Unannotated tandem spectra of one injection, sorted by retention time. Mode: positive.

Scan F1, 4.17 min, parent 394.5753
msms:
  381.191: 8
  305.154: 8
  283.172: 10
  277.097: 9
  239.149: 11
  210.109: 8
  191.074: 15
  177.108: 38
  159.098: 8
  133.082: 100
  111.073: 10
  89.055: 52
  87.039: 13
  80.050: 16

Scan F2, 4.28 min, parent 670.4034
msms:
  283.173: 14
  265.162: 12
  221.136: 29
  219.118: 7
  199.121: 8
  188.100: 8
  178.114: 8
  177.109: 69
  175.093: 7
  155.097: 12
  134.085: 8
  133.082: 100
  124.075: 9
  89.055: 19

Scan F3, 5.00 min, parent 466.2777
msms:
  413.255: 32
  412.249: 98
  338.227: 30
  337.223: 100
  320.216: 24
  319.212: 69
  227.159: 32
  227.123: 47
  213.144: 40
  209.110: 30
  199.128: 39
  159.100: 35
  158.063: 30
  157.084: 34

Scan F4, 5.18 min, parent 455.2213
msms:
  455.227: 100
  353.244: 14
  343.274: 11
  285.117: 24
  267.107: 19
  247.104: 23
  243.035: 13
  229.128: 12
  211.073: 16
  199.145: 15
  159.114: 15
  147.115: 15
  140.119: 12
  133.082: 21

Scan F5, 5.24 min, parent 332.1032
msms:
  233.142: 3
  215.004: 3
  209.053: 3
  197.008: 3
  189.107: 2
  166.073: 2
  159.141: 3
  151.113: 2
  150.059: 16
  149.055: 100
  113.958: 2
  107.044: 6
  106.032: 6
  105.028: 63

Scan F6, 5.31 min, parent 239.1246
msms:
  217.070: 7
  207.087: 8
  187.104: 8
  187.030: 8
  179.003: 8
  173.049: 7
  166.071: 10
  163.019: 8
  153.008: 11
  147.049: 9
  128.044: 9
  107.041: 12
  106.032: 17
  105.030: 100

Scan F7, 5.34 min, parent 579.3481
msms:
  579.339: 10
  577.333: 46
  366.137: 13
  338.105: 11
  337.102: 25
  239.147: 10
  221.133: 24
  177.110: 56
  166.087: 12
  155.093: 9
  133.082: 100
  124.077: 12
  102.064: 18
  89.054: 29

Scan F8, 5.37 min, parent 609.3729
msms:
  309.188: 11
  283.174: 13
  265.163: 12
  239.145: 11
  221.137: 35
  177.109: 76
  166.087: 15
  146.093: 14
  144.072: 18
  134.085: 14
  133.082: 100
  124.077: 15
  102.063: 14
  89.055: 22

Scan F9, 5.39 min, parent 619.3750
msms:
  603.276: 10
  309.190: 10
  283.173: 22
  265.159: 11
  239.146: 10
  221.136: 30
  199.121: 11
  177.108: 71
  155.095: 9
  146.090: 13
  133.082: 100
  124.077: 10
  102.063: 10
  89.055: 22

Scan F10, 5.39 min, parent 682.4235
msms:
  366.137: 27
  365.132: 79
  338.108: 17
  337.104: 44
  265.162: 16
  221.135: 54
  199.123: 16
  188.099: 21
  177.108: 89
  168.102: 17
  146.090: 21
  133.082: 100
  124.077: 19
  89.055: 27

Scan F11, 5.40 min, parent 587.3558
msms:
  283.171: 17
  265.160: 11
  221.136: 22
  188.099: 13
  177.109: 82
  166.087: 11
  146.090: 9
  134.085: 11
  133.082: 100
  124.076: 18
  117.086: 9
  113.056: 10
  102.063: 11
  89.054: 26

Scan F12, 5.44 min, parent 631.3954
msms:
  465.252: 12
  463.233: 17
  445.225: 10
  437.271: 7
  428.268: 9
  427.257: 14
  374.276: 9
  373.272: 41
  371.254: 8
  356.262: 27
  355.260: 100
  221.135: 7
  177.109: 16
  133.082: 20

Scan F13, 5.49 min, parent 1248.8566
msms:
  841.567: 18
  840.565: 58
  839.562: 100
  836.613: 12
  835.612: 18
  820.592: 10
  819.588: 26
  818.585: 38
  817.582: 18
  431.276: 31
  428.329: 8
  427.323: 25
  426.319: 26
  373.272: 11

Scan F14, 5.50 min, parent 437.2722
msms:
  429.230: 6
  409.180: 7
  401.254: 4
  381.312: 4
  373.274: 6
  362.158: 3
  356.266: 23
  355.261: 100
  337.249: 5
  255.212: 3
  247.164: 3
  245.148: 6
  227.176: 3
  227.131: 3

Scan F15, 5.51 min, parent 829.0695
msms:
  818.584: 14
  817.584: 25
  799.568: 9
  426.319: 34
  425.306: 12
  424.303: 100
  423.232: 8
  420.282: 8
  391.283: 9
  374.273: 11
  373.272: 65
  355.260: 30
  177.109: 8
  133.081: 20

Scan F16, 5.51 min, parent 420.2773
msms:
  413.255: 15
  396.250: 6
  395.239: 15
  382.316: 6
  378.243: 5
  377.231: 19
  371.255: 9
  362.162: 5
  356.264: 31
  355.262: 100
  353.245: 5
  245.147: 6
  180.986: 8
  147.113: 9

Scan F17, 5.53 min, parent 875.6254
msms:
  470.380: 66
  451.320: 18
  450.319: 65
  433.312: 26
  432.309: 100
  431.314: 78
  417.335: 59
  415.303: 23
  414.299: 92
  413.304: 77
  399.325: 55
  381.312: 27
  373.271: 56
  355.262: 43

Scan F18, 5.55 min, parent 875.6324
msms:
  472.301: 19
  470.381: 18
  453.353: 14
  451.325: 19
  450.320: 77
  433.311: 30
  432.309: 100
  431.314: 13
  417.331: 19
  415.300: 27
  414.298: 86
  399.324: 17
  373.271: 21
  355.258: 13

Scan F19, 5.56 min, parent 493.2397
msms:
  493.239: 100
  491.292: 22
  490.325: 17
  475.338: 16
  472.296: 12
  465.251: 19
  449.253: 17
  431.268: 17
  305.137: 22
  249.105: 72
  171.114: 11
  161.130: 12
  149.059: 11
  133.085: 13

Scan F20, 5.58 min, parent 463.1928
msms:
  463.191: 100
  431.273: 8
  365.127: 9
  347.108: 36
  279.216: 10
  243.081: 17
  233.074: 12
  172.094: 8
  162.109: 9
  151.113: 13
  149.054: 10
  125.088: 9
  124.073: 8
  121.102: 8

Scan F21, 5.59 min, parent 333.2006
msms:
  199.105: 1
  197.009: 1
  167.058: 1
  165.052: 28
  150.059: 7
  149.056: 100
  145.101: 2
  131.082: 2
  122.026: 4
  121.024: 39
  110.102: 1
  106.033: 7
  105.029: 61
  77.036: 1

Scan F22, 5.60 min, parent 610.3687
msms:
  366.138: 14
  365.134: 45
  283.173: 15
  265.159: 11
  221.135: 32
  188.100: 10
  177.109: 73
  175.092: 10
  155.095: 10
  133.082: 100
  124.077: 14
  102.062: 10
  89.055: 24
  87.039: 14

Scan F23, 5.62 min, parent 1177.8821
msms:
  785.592: 2
  768.586: 2
  767.582: 3
  750.570: 2
  749.571: 4
  376.290: 6
  375.287: 28
  359.283: 4
  358.280: 26
  357.276: 100
  339.265: 4

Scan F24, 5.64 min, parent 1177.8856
msms:
  786.593: 16
  786.100: 5
  785.594: 26
  768.585: 14
  767.582: 24
  751.572: 4
  750.573: 13
  749.569: 23
  377.293: 3
  376.291: 19
  375.287: 79
  359.284: 4
  358.281: 23
  357.276: 100

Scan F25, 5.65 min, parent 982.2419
msms:
  786.096: 5
  785.596: 5
  767.576: 8
  751.577: 5
  750.580: 7
  749.572: 14
  589.444: 8
  580.438: 5
  512.309: 5
  376.290: 15
  375.287: 43
  359.280: 4
  358.281: 26
  357.278: 100

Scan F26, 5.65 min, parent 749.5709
msms:
  358.281: 22
  357.276: 100
  339.266: 7
  313.177: 9
  283.173: 8
  275.198: 6
  253.156: 10
  229.194: 6
  221.148: 8
  215.175: 7
  177.109: 18
  175.145: 6
  133.082: 40
  89.055: 7

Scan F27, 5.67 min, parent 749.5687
msms:
  433.216: 22
  373.199: 31
  357.279: 65
  314.178: 25
  313.178: 73
  283.172: 20
  254.152: 19
  253.154: 72
  221.138: 26
  211.141: 21
  188.100: 20
  177.109: 48
  133.083: 100
  89.054: 37

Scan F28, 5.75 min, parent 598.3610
msms:
  437.236: 9
  283.174: 19
  221.135: 28
  199.120: 9
  177.109: 97
  166.085: 12
  146.088: 13
  144.072: 9
  134.085: 14
  133.082: 100
  124.075: 10
  117.085: 11
  102.062: 13
  89.055: 30

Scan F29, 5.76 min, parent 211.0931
msms:
  207.062: 6
  184.083: 7
  176.074: 8
  167.031: 7
  151.078: 8
  149.055: 9
  149.026: 6
  131.047: 10
  129.018: 6
  117.893: 10
  106.060: 8
  106.029: 7
  105.028: 100
  77.037: 9

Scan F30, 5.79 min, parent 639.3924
msms:
  481.260: 14
  337.097: 21
  333.200: 18
  327.197: 14
  309.189: 15
  283.174: 24
  265.159: 15
  221.136: 39
  188.098: 18
  177.109: 97
  175.091: 15
  166.086: 15
  133.082: 100
  89.055: 15

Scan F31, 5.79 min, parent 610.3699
msms:
  365.131: 27
  337.106: 13
  283.171: 21
  265.162: 14
  221.136: 36
  177.109: 85
  175.093: 15
  166.087: 20
  155.095: 18
  146.089: 15
  144.075: 25
  133.083: 100
  102.063: 13
  89.055: 25

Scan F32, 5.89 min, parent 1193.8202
msms:
  805.548: 7
  804.545: 20
  803.540: 32
  801.536: 3
  801.033: 6
  800.537: 8
  614.402: 3
  608.898: 3
  431.274: 7
  415.269: 4
  414.268: 29
  413.264: 100
  408.309: 7
  391.281: 6

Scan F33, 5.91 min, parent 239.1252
msms:
  226.087: 6
  213.038: 10
  203.054: 4
  199.041: 5
  199.011: 5
  187.111: 7
  186.033: 6
  182.108: 8
  141.017: 6
  128.013: 5
  122.076: 6
  106.033: 12
  105.029: 100
  95.079: 6

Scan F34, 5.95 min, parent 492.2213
msms:
  465.254: 3
  447.236: 4
  295.115: 4
  262.125: 5
  193.084: 6
  184.069: 3
  163.070: 25
  150.060: 14
  150.022: 3
  149.055: 100
  149.020: 8
  133.088: 4
  117.088: 3
  105.029: 33

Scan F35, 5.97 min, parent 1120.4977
msms:
  1120.503: 100
  1058.532: 8
  1056.507: 12
  843.839: 10
  733.154: 9
  633.911: 11
  569.730: 9
  568.727: 9
  403.274: 8
  397.253: 9
  364.730: 8
  327.195: 11
  155.067: 12
  142.052: 8

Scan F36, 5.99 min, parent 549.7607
msms:
  547.355: 13
  339.111: 4
  338.107: 28
  337.101: 100
  283.173: 4
  267.156: 4
  233.076: 11
  221.134: 6
  177.108: 17
  175.092: 4
  133.082: 17
  131.066: 4
  102.064: 6
  89.056: 11

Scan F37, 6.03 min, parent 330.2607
msms:
  277.219: 4
  251.117: 3
  150.058: 15
  149.100: 3
  149.056: 100
  143.076: 3
  132.086: 3
  119.079: 3
  106.034: 5
  105.029: 71
  95.081: 3
  87.044: 3
  81.066: 3
  76.922: 3

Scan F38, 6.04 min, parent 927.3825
msms:
  927.379: 100
  923.012: 5
  869.357: 3
  868.369: 3
  867.361: 16
  808.346: 3
  807.340: 4
  486.251: 2
  425.234: 3
  366.216: 3
  365.205: 3
  305.187: 2
  177.108: 2
  133.081: 5

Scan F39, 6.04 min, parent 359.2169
msms:
  177.051: 6
  172.942: 4
  164.074: 8
  163.072: 40
  155.107: 3
  149.056: 18
  147.044: 5
  133.026: 23
  121.028: 4
  119.042: 6
  106.035: 5
  105.029: 100
  95.080: 4
  93.065: 4

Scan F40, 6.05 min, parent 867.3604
msms:
  867.357: 100
  808.369: 8
  807.335: 19
  427.217: 7
  421.181: 6
  369.155: 7
  283.169: 6
  221.137: 15
  199.112: 6
  177.107: 17
  173.095: 6
  144.073: 6
  133.080: 18
  89.052: 11

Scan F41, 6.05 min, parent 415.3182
msms:
  379.306: 7
  253.191: 20
  245.185: 6
  215.178: 6
  215.022: 7
  175.105: 10
  161.131: 17
  159.109: 11
  157.095: 8
  149.055: 6
  135.075: 14
  119.080: 100
  110.065: 16
  107.079: 22

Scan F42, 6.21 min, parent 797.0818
msms:
  433.291: 9
  416.283: 9
  415.281: 27
  407.236: 9
  401.337: 5
  375.286: 6
  358.282: 26
  357.277: 100
  318.294: 6
  221.137: 12
  177.109: 15
  163.070: 5
  133.082: 16
  117.086: 7

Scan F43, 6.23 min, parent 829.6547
msms:
  402.344: 19
  401.339: 55
  393.259: 16
  384.330: 34
  383.328: 100
  366.322: 8
  365.312: 12
  358.279: 15
  357.276: 73
  339.266: 9
  309.191: 8
  255.202: 7
  177.108: 13
  133.080: 12

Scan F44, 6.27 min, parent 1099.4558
msms:
  1099.455: 100
  1096.619: 6
  1095.613: 4
  1094.604: 5
  1041.415: 4
  1040.433: 6
  1039.427: 9
  958.426: 7
  717.350: 4
  703.382: 4
  598.319: 4
  516.306: 5
  477.268: 7
  459.332: 4

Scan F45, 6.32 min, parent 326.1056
msms:
  311.074: 3
  304.070: 2
  303.070: 5
  285.056: 4
  251.071: 2
  227.054: 2
  226.063: 3
  225.058: 10
  207.045: 3
  199.041: 8
  150.059: 11
  149.056: 100
  106.033: 5
  105.029: 56

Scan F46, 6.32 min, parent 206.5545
msms:
  201.003: 11
  197.010: 75
  184.004: 19
  182.989: 12
  178.997: 72
  165.991: 18
  160.987: 72
  150.058: 13
  123.064: 12
  118.977: 12
  106.029: 11
  105.030: 100
  82.979: 16
  79.049: 13

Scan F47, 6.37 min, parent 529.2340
msms:
  493.118: 7
  475.106: 4
  389.085: 3
  371.165: 2
  371.083: 5
  335.101: 7
  334.094: 100
  326.100: 2
  201.145: 4
  149.055: 17
  145.098: 2
  133.082: 3
  131.067: 2
  105.027: 2

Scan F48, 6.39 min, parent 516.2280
msms:
  493.112: 9
  475.110: 8
  389.088: 6
  371.078: 5
  361.665: 5
  361.165: 19
  358.066: 6
  356.103: 9
  335.097: 5
  334.094: 100
  332.145: 4
  184.070: 57
  149.056: 22
  105.028: 10

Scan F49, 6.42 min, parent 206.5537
msms:
  202.015: 7
  201.001: 11
  199.038: 7
  197.009: 33
  185.004: 5
  184.005: 5
  180.050: 5
  179.001: 14
  177.027: 5
  161.084: 5
  160.989: 28
  147.985: 9
  105.029: 100
  77.035: 9

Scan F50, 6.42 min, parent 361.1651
msms:
  334.087: 5
  285.064: 6
  215.064: 4
  215.022: 7
  163.072: 72
  150.056: 9
  149.056: 100
  142.067: 4
  121.098: 6
  111.040: 4
  106.032: 8
  105.062: 4
  105.028: 68
  91.049: 4

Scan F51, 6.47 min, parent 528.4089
msms:
  526.173: 72
  525.171: 100
  493.118: 2
  404.138: 2
  403.130: 2
  338.271: 2
  337.273: 4
  334.096: 3
  333.091: 3
  175.091: 1
  157.080: 2
  149.058: 5
  105.029: 2
  81.065: 1

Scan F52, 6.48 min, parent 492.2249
msms:
  490.339: 2
  489.340: 5
  476.104: 3
  475.105: 16
  389.088: 3
  371.077: 5
  336.091: 2
  335.097: 14
  334.093: 100
  273.073: 4
  184.068: 3
  150.060: 2
  149.056: 21
  105.028: 12

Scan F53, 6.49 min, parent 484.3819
msms:
  461.125: 10
  460.130: 13
  459.124: 44
  355.095: 15
  334.092: 18
  329.084: 12
  326.107: 26
  311.075: 7
  225.055: 11
  215.018: 9
  184.072: 36
  149.056: 100
  133.082: 9
  105.029: 79

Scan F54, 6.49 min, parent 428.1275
msms:
  411.358: 6
  367.074: 9
  335.191: 6
  285.062: 8
  277.212: 7
  271.070: 100
  267.048: 9
  263.043: 29
  245.030: 10
  153.084: 6
  149.056: 14
  121.099: 8
  105.029: 33
  93.068: 8

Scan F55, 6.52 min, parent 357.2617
msms:
  339.229: 10
  321.226: 17
  283.116: 9
  246.120: 7
  163.094: 9
  163.070: 30
  149.091: 8
  149.054: 14
  130.084: 7
  129.063: 11
  127.113: 7
  105.063: 10
  105.029: 100
  93.068: 14

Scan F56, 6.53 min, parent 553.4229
msms:
  553.420: 100
  535.413: 27
  355.258: 19
  341.245: 21
  315.231: 15
  261.105: 26
  187.145: 16
  185.126: 19
  177.109: 20
  173.129: 22
  171.116: 17
  157.100: 17
  133.097: 19
  133.082: 20

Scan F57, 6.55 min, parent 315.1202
msms:
  313.243: 1
  279.235: 1
  278.120: 1
  201.044: 2
  179.100: 1
  165.127: 1
  151.062: 2
  150.060: 11
  149.056: 84
  121.099: 2
  106.032: 11
  105.029: 100
  81.065: 1
  77.049: 1

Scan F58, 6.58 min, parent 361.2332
msms:
  361.235: 9
  267.076: 4
  249.059: 3
  243.093: 5
  206.020: 3
  185.131: 3
  163.074: 47
  149.057: 3
  136.075: 4
  135.064: 3
  121.024: 3
  106.033: 26
  105.028: 100
  91.060: 3

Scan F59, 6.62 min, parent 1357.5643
msms:
  1357.563: 100
  1355.620: 2
  1354.640: 3
  1353.598: 6
  1352.608: 2
  1275.587: 3
  1099.527: 3
  916.430: 2
  568.332: 3
  518.316: 3
  486.973: 3
  391.242: 2
  339.219: 2
  149.091: 3

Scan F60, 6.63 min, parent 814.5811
msms:
  762.544: 22
  761.529: 62
  745.531: 29
  744.522: 41
  743.529: 100
  371.251: 25
  355.258: 45
  353.242: 33
  313.270: 21
  221.129: 23
  194.997: 23
  184.069: 69
  177.109: 60
  133.081: 56

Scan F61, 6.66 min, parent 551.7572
msms:
  551.753: 46
  549.332: 17
  520.761: 27
  520.258: 68
  519.758: 100
  338.104: 18
  320.225: 20
  319.221: 73
  283.176: 18
  221.136: 25
  177.110: 79
  133.080: 65
  124.076: 17
  89.056: 23

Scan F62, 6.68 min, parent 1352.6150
msms:
  1352.620: 100
  1275.553: 28
  976.455: 13
  916.449: 20
  915.446: 33
  856.403: 20
  855.407: 30
  736.374: 13
  735.374: 14
  675.363: 14
  573.313: 13
  496.333: 49
  155.066: 18
  104.103: 41

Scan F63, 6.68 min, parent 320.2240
msms:
  267.136: 4
  257.271: 4
  219.089: 3
  179.112: 3
  161.090: 3
  155.008: 15
  136.996: 100
  131.014: 3
  119.046: 4
  109.000: 42
  105.065: 4
  98.982: 4
  80.975: 3
  77.033: 4

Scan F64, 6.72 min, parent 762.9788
msms:
  762.978: 100
  519.321: 22
  518.317: 74
  516.307: 6
  515.813: 18
  515.312: 32
  496.339: 11
  478.332: 7
  459.245: 5
  232.126: 6
  221.134: 7
  177.109: 13
  133.082: 21
  104.102: 42

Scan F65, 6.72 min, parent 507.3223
msms:
  507.321: 57
  498.819: 17
  498.313: 21
  497.337: 15
  496.340: 33
  480.291: 42
  479.332: 29
  478.325: 100
  459.247: 20
  351.187: 17
  313.270: 44
  240.096: 35
  184.071: 45
  104.103: 99

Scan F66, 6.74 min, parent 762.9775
msms:
  762.979: 65
  519.321: 43
  518.318: 100
  516.315: 15
  515.811: 24
  515.317: 37
  496.335: 20
  265.159: 13
  221.140: 12
  177.109: 37
  161.115: 11
  133.082: 57
  104.102: 55
  89.060: 11

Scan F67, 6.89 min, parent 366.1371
msms:
  366.139: 100
  259.115: 20
  225.061: 23
  219.003: 22
  215.107: 17
  215.031: 19
  204.098: 24
  178.997: 20
  163.076: 46
  153.043: 18
  117.067: 17
  106.032: 33
  105.028: 71
  95.062: 17

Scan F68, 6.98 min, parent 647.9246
msms:
  379.114: 10
  337.102: 52
  335.259: 11
  327.199: 11
  305.246: 9
  291.228: 48
  265.164: 11
  247.203: 26
  221.134: 26
  177.108: 62
  175.093: 16
  133.082: 100
  131.066: 14
  89.055: 17

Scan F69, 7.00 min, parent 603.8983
msms:
  570.335: 10
  366.135: 17
  365.134: 100
  292.233: 10
  291.229: 33
  283.170: 11
  261.106: 29
  247.204: 27
  221.134: 14
  177.109: 46
  165.088: 14
  133.082: 69
  121.059: 11
  89.055: 11

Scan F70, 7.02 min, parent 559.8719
msms:
  353.213: 13
  292.234: 15
  291.229: 57
  247.202: 49
  221.140: 14
  209.113: 18
  177.110: 56
  175.095: 19
  165.087: 36
  134.086: 14
  133.082: 100
  131.064: 18
  121.060: 23
  89.056: 33

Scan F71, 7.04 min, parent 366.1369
msms:
  366.137: 93
  243.095: 22
  219.007: 6
  201.002: 8
  197.012: 7
  182.989: 6
  166.077: 6
  163.072: 15
  160.989: 5
  150.094: 6
  135.112: 6
  108.034: 13
  106.060: 6
  105.029: 100

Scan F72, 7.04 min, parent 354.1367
msms:
  344.103: 4
  343.099: 10
  325.092: 5
  303.069: 9
  263.091: 3
  239.072: 6
  200.044: 3
  199.041: 12
  164.076: 8
  163.072: 54
  163.021: 3
  145.061: 4
  106.031: 8
  105.029: 100

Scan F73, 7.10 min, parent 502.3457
msms:
  488.158: 20
  487.157: 63
  362.126: 23
  355.141: 18
  354.140: 32
  353.211: 20
  291.228: 34
  227.125: 18
  177.110: 100
  163.073: 47
  133.082: 67
  121.061: 24
  105.030: 29
  89.053: 21

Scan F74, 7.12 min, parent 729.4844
msms:
  727.457: 31
  383.107: 13
  308.266: 17
  307.261: 100
  305.246: 17
  265.160: 13
  221.135: 31
  210.111: 13
  199.122: 19
  177.109: 70
  175.091: 15
  163.071: 21
  133.083: 81
  89.055: 18

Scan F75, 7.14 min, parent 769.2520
msms:
  767.531: 14
  446.120: 16
  445.112: 45
  428.104: 22
  427.105: 100
  365.134: 17
  308.265: 11
  307.260: 39
  291.227: 18
  221.137: 17
  184.070: 14
  177.108: 36
  133.082: 40
  89.056: 15

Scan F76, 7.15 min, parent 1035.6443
msms:
  1035.639: 100
  1032.721: 8
  1032.675: 8
  1031.688: 8
  735.334: 9
  694.325: 8
  693.352: 8
  691.306: 13
  553.209: 8
  365.136: 12
  283.171: 8
  168.103: 8
  133.082: 8
  87.039: 9

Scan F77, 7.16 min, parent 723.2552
msms:
  705.473: 8
  383.109: 8
  382.109: 25
  381.106: 100
  365.135: 11
  307.261: 16
  291.230: 10
  247.202: 12
  221.134: 10
  184.068: 8
  177.109: 26
  163.072: 8
  133.083: 41
  89.055: 12

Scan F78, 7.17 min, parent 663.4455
msms:
  661.441: 5
  645.363: 6
  367.139: 5
  366.136: 28
  365.133: 100
  308.263: 6
  307.260: 14
  283.172: 3
  229.152: 6
  221.133: 7
  177.108: 12
  163.069: 4
  133.082: 18
  89.055: 4

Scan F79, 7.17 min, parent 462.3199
msms:
  460.345: 10
  369.270: 12
  365.136: 10
  313.087: 8
  205.123: 12
  203.136: 10
  191.101: 22
  163.071: 10
  152.073: 21
  151.070: 100
  147.118: 8
  123.076: 10
  111.077: 13
  105.029: 16

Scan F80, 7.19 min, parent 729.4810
msms:
  727.456: 100
  365.135: 8
  355.282: 8
  309.189: 8
  308.262: 8
  307.259: 43
  283.173: 7
  221.135: 13
  177.109: 38
  175.092: 8
  166.087: 6
  163.072: 19
  133.082: 38
  117.086: 6

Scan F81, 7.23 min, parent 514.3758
msms:
  512.473: 15
  503.135: 14
  342.304: 16
  341.308: 17
  327.200: 21
  309.195: 16
  283.175: 14
  257.244: 15
  177.108: 87
  134.084: 32
  133.082: 100
  102.063: 15
  89.056: 24
  85.098: 15

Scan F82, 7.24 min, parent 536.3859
msms:
  362.123: 54
  339.284: 52
  301.103: 24
  283.173: 49
  266.256: 20
  265.251: 90
  265.163: 23
  221.133: 33
  177.109: 71
  175.093: 35
  163.075: 45
  133.083: 100
  113.057: 21
  89.055: 21

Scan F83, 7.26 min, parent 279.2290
msms:
  150.022: 11
  149.020: 100
  147.117: 6
  133.093: 5
  122.028: 4
  121.024: 16
  120.087: 6
  119.083: 5
  109.098: 6
  105.067: 16
  95.079: 6
  93.063: 7
  91.047: 5
  79.048: 5

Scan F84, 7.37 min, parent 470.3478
msms:
  459.283: 10
  377.220: 8
  283.171: 19
  265.163: 14
  261.105: 7
  221.135: 11
  199.122: 11
  177.109: 68
  166.089: 7
  149.054: 10
  133.083: 100
  131.066: 10
  102.061: 9
  89.054: 34

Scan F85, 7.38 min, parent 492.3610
msms:
  490.363: 9
  489.358: 13
  377.203: 9
  283.166: 14
  265.155: 9
  227.232: 9
  221.135: 39
  184.066: 10
  183.207: 16
  177.111: 86
  155.093: 12
  133.081: 100
  117.087: 13
  89.055: 30

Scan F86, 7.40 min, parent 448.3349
msms:
  445.340: 13
  333.182: 15
  319.686: 9
  301.200: 9
  296.119: 10
  289.160: 20
  283.170: 9
  239.141: 10
  219.126: 10
  177.109: 57
  149.055: 15
  134.086: 12
  133.081: 100
  89.054: 28

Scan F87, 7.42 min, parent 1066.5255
msms:
  1066.524: 100
  953.443: 14
  937.488: 13
  936.487: 29
  935.484: 54
  823.398: 11
  822.404: 27
  734.459: 11
  733.454: 16
  716.445: 13
  715.438: 18
  692.364: 8
  691.361: 18
  578.276: 15

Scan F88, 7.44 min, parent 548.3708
msms:
  546.354: 13
  488.284: 7
  487.277: 27
  391.217: 6
  373.243: 12
  372.743: 41
  372.239: 100
  337.104: 13
  335.258: 6
  335.188: 9
  317.177: 6
  242.133: 8
  196.107: 29
  177.107: 6

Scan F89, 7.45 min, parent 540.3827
msms:
  393.243: 13
  365.755: 23
  365.252: 50
  364.752: 64
  364.250: 100
  301.201: 29
  241.212: 13
  234.144: 61
  207.066: 17
  197.123: 12
  177.108: 34
  133.082: 15
  107.082: 12
  95.082: 12

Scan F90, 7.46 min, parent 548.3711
msms:
  546.350: 31
  545.360: 13
  488.286: 12
  487.275: 33
  373.240: 14
  372.741: 46
  372.240: 100
  337.103: 33
  335.187: 15
  242.134: 18
  196.108: 16
  184.069: 27
  133.083: 15
  104.104: 15

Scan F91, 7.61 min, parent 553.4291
msms:
  551.315: 12
  437.238: 13
  283.183: 13
  261.107: 15
  195.099: 13
  184.070: 34
  177.110: 44
  149.056: 15
  146.090: 11
  141.158: 12
  133.082: 100
  119.081: 14
  104.105: 20
  89.054: 30

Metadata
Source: Homo sapiens
Mass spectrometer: maXis
Study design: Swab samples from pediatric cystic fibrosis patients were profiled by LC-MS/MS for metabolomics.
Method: maXis LC-MS/MS
Clinical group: pediatric cystic fibrosis
Data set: Pediatric CF samples
Repository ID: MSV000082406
